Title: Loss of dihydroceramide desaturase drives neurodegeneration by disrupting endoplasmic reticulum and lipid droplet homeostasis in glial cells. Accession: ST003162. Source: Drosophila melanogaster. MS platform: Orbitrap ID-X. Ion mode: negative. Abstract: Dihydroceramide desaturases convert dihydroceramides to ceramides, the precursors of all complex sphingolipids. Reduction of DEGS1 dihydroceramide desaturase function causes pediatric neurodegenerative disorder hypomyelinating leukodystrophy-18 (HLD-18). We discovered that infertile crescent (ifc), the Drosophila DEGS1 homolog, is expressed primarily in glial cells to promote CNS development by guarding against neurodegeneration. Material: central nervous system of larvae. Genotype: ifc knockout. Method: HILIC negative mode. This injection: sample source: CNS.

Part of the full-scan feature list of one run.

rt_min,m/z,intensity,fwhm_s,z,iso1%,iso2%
6.30,75.915,1.2e4,9,-,-,-
6.30,126.903,1.2e4,18,-,-,-
6.30,116.072,1.1e4,11,-,-,-
6.30,283.259,1.1e4,12,-,-,-
6.30,132.020,9.1e3,21,-,-,-
6.30,75.009,9.1e3,18,-,-,-
6.30,125.900,8.6e3,42,-,-,-
6.30,719.201,8.3e3,7,-,-,-
6.30,379.083,8.0e3,9,-,-,-
6.30,172.063,7.9e3,31,-,-,-
6.30,838.294,7.8e3,7,-,-,-
6.30,74.991,7.5e3,7,-,-,-
6.30,174.957,7.4e3,23,-,-,-
6.30,439.086,7.2e3,7,-,-,-
6.30,181.052,7.2e3,12,-,-,-
6.30,133.041,7.1e3,11,-,-,-
6.30,465.137,7.0e3,9,-,-,-
6.30,173.010,6.5e3,5,-,-,-
6.30,459.044,6.5e3,9,-,-,-
6.30,144.020,6.3e3,10,-,-,-
6.30,282.252,5.9e3,14,-,-,-
6.30,279.233,5.9e3,10,-,-,-
6.30,297.243,5.5e3,12,-,-,-
6.30,77.014,5.5e3,14,-,-,-
6.30,68.013,5.4e3,20,-,-,-
6.30,102.020,5.2e3,61,-,-,-
6.30,199.170,5.1e3,10,-,-,-
6.30,171.031,5.0e3,9,-,-,-
6.30,112.004,4.9e3,29,-,-,-
6.30,214.833,4.9e3,12,-,-,-
6.30,311.169,4.8e3,9,-,-,-
6.30,173.047,4.7e3,10,-,-,-
6.30,141.019,4.7e3,12,-,-,-
6.30,162.031,4.7e3,18,-,-,-
6.30,107.934,4.7e3,14,-,-,-
6.30,80.964,4.7e3,10,-,-,-
6.30,75.008,4.6e3,14,-,-,-
6.30,150.056,4.4e3,14,-,-,-
6.30,108.020,4.4e3,27,-,-,-
6.30,132.929,4.4e3,27,-,-,-
